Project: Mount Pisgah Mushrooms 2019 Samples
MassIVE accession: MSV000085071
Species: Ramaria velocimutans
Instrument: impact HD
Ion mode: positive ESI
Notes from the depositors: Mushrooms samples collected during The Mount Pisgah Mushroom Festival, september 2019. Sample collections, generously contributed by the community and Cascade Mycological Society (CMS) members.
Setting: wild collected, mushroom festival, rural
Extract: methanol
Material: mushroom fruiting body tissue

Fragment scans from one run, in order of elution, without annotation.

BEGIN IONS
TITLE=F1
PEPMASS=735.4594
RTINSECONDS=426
120.9423 430
145.9780 82
163.9891 670
575.5072 542
576.5084 158
597.4859 999
598.4905 240
599.5001 80
619.4701 479
620.4744 191
635.4619 613
636.4694 247
637.4750 287
695.4649 304
696.4670 84
717.4491 265
719.4705 92
733.4509 107
END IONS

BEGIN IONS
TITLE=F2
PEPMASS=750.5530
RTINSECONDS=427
732.5404 5
750.5519 999
END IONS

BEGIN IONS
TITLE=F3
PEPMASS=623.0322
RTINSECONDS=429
289.9325 48
331.9414 57
333.9403 47
351.9516 53
373.9581 47
393.9617 154
395.9590 39
413.9711 93
415.9656 108
455.9823 183
457.9791 38
475.9898 154
477.9852 233
540.0026 757
541.0049 82
558.0161 250
559.0159 38
623.0315 999
END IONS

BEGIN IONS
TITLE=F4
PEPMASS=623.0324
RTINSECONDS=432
289.9299 37
291.9273 53
329.9529 59
331.9423 97
353.9500 47
393.9624 184
413.9657 76
415.9672 118
455.9824 156
475.9883 153
477.9841 314
540.0040 838
541.0054 93
558.0162 277
559.0213 49
623.0328 999
END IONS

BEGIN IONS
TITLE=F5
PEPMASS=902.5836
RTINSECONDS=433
123.0925 37
188.0759 69
198.0911 36
220.0200 77
245.2128 53
263.2246 43
599.5028 999
600.5060 407
601.5129 82
603.5362 43
695.4648 51
738.5127 80
760.4987 53
797.6688 64
818.5363 112
819.5541 45
882.7540 43
899.4846 39
END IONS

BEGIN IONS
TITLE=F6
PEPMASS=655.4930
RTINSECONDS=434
97.0389 22
119.0623 42
120.0642 27
149.1124 23
236.2224 19
254.2358 29
268.2481 54
282.2704 23
319.2202 51
320.2154 37
335.2465 21
340.2847 28
375.2602 24
620.6051 19
634.5185 40
638.5978 61
639.6187 18
655.4913 999
END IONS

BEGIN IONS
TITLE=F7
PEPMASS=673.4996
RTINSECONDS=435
335.2101 111
339.2817 37
575.4991 33
670.4634 34
671.4892 200
671.5432 23
673.5030 999
END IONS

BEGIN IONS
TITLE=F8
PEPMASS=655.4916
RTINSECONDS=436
125.0714 42
236.2243 67
254.2369 55
268.2538 124
272.2463 46
319.2139 162
375.2396 72
620.5966 68
638.6042 243
639.6198 81
653.3810 41
653.4772 55
655.4873 999
END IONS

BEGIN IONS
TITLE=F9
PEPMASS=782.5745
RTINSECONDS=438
184.0553 999
185.0591 66
262.2402 27
356.0599 32
597.4958 24
782.5715 87
END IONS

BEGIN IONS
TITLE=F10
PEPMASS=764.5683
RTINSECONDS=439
482.3073 5
764.5685 999
END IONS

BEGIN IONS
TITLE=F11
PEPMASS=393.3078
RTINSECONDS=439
69.0412 28
109.0775 36
145.0788 28
159.0598 37
169.0818 36
171.0950 47
195.0983 32
224.1414 65
225.1451 29
226.1553 30
228.1349 44
241.1425 30
253.1433 144
267.1589 74
268.1692 999
269.1731 200
323.2349 30
393.3102 458
END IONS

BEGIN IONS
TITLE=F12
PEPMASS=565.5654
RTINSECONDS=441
262.2375 28
263.2416 20
281.2826 168
282.2672 891
283.2698 175
284.2748 36
299.2947 286
300.2988 78
309.3162 154
310.3003 999
311.3018 200
327.3279 249
328.3317 71
547.5535 20
563.3717 32
565.5605 78
END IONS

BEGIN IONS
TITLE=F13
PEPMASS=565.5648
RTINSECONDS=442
281.2834 169
282.2673 999
283.2693 174
299.2946 302
300.2984 68
309.3132 119
310.3006 875
311.3033 185
327.3255 255
328.3278 55
565.5657 83
END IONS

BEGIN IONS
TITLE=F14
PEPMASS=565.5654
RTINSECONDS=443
281.2828 144
282.2670 817
283.2722 225
284.2769 26
299.2941 269
300.2980 47
309.3168 177
310.3000 999
311.3035 180
327.3259 219
328.3307 71
565.5686 85
END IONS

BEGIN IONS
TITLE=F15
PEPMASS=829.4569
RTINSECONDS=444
343.2109 45
368.2065 23
369.2165 47
371.2113 28
397.2107 23
433.2179 26
434.2146 23
440.2007 37
441.0893 23
441.1983 291
442.2089 40
458.2130 55
459.2126 177
460.2156 67
546.3191 26
765.5714 33
829.4532 999
END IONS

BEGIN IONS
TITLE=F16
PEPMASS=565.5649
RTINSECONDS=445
281.2817 191
282.2676 999
283.2720 157
299.2932 271
300.2977 50
309.3170 171
310.2998 993
311.3031 246
312.3053 23
327.3264 238
328.3303 70
565.5660 90
END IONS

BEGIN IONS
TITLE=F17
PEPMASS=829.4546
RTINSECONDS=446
88.9533 31
299.2225 33
329.1949 23
343.2167 61
353.1917 71
354.2025 20
369.2129 21
433.2090 101
440.2069 77
441.1996 174
442.1966 42
458.2117 80
459.2083 291
460.2134 72
477.2223 22
478.2317 30
760.4911 19
829.4525 999
END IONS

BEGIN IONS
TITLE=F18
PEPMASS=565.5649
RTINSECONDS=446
95.0584 29
281.2829 180
282.2670 999
283.2697 204
299.2941 267
300.2933 49
309.3162 239
310.3000 911
311.3040 358
312.3145 40
327.3275 285
328.3344 78
563.2482 21
563.3812 33
565.5634 118
END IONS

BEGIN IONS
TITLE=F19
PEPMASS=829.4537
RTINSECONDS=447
132.9650 19
299.2199 45
329.2006 23
343.2157 62
353.1994 62
369.2096 47
371.2126 32
415.1989 20
433.2098 87
434.2192 17
440.2059 82
441.1991 225
442.2048 55
458.2177 75
459.2088 379
460.2112 78
811.4436 30
829.4540 999
END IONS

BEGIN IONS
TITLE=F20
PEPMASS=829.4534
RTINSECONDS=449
329.2000 65
343.2144 45
353.1885 48
433.2089 63
440.2054 44
441.2004 172
442.2052 58
459.2131 203
658.5098 44
829.4550 999
END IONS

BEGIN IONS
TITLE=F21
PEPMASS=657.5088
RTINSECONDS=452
83.0599 31
211.0737 27
319.2182 100
320.2163 46
339.2812 51
375.2429 34
655.4979 154
655.5854 30
657.5073 999
END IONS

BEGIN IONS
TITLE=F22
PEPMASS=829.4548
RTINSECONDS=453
106.9645 25
132.9644 34
299.2245 36
329.1980 71
343.2157 52
353.1989 68
369.2101 39
371.2145 39
415.1978 38
433.2121 97
434.2164 23
440.2011 62
441.2003 321
442.2069 93
458.2120 91
459.2116 372
460.2133 62
829.4542 999
END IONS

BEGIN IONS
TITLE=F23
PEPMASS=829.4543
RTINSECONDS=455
209.0997 46
343.2112 99
353.2001 88
369.2176 65
371.2159 61
433.2080 169
440.2054 126
441.1982 399
442.1975 83
458.2135 148
459.2146 346
460.2107 96
477.2333 47
599.4987 53
827.7475 51
829.4564 999
END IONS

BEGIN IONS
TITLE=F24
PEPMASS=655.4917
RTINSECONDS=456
317.1997 167
339.1757 34
339.2787 34
373.2245 34
655.4911 999
END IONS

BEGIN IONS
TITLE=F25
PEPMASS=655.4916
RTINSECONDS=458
317.1985 411
318.1996 89
373.2316 49
655.4929 999
END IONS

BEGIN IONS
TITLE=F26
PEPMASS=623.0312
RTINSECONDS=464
269.9236 56
289.9341 66
290.9154 65
307.9509 54
331.9406 65
332.9300 57
351.9507 72
393.9633 156
413.9724 135
415.9665 139
455.9825 149
457.9776 62
475.9925 207
477.9855 398
540.0038 709
541.0068 150
558.0148 303
623.0316 999
END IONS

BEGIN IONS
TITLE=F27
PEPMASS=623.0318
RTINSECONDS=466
290.9189 72
331.9417 121
333.9493 50
351.9529 68
373.9496 53
393.9620 223
395.9589 89
413.9699 105
415.9691 99
455.9785 100
475.9857 159
477.9849 286
478.9905 81
540.0028 903
541.0147 110
558.0155 183
621.4131 67
623.0317 999
END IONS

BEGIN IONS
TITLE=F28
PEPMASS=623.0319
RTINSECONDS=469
269.9261 62
288.9172 48
289.9313 80
331.9433 117
393.9614 118
395.9618 42
411.9677 43
413.9691 66
415.9700 172
455.9832 169
457.9760 62
475.9922 123
477.9889 201
540.0029 780
541.0011 141
558.0183 269
621.4187 99
623.0312 999
END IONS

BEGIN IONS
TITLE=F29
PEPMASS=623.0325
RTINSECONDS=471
125.9683 59
329.9462 52
331.9474 75
351.9518 51
353.9461 39
371.9593 41
393.9606 113
413.9734 133
415.9663 70
455.9855 127
456.9832 52
475.9901 180
477.9856 256
540.0033 760
541.0041 106
558.0138 285
621.4268 49
623.0317 999
END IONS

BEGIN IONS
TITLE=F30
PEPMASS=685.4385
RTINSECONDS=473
648.3700 49
669.4863 52
683.4370 50
685.4381 999
END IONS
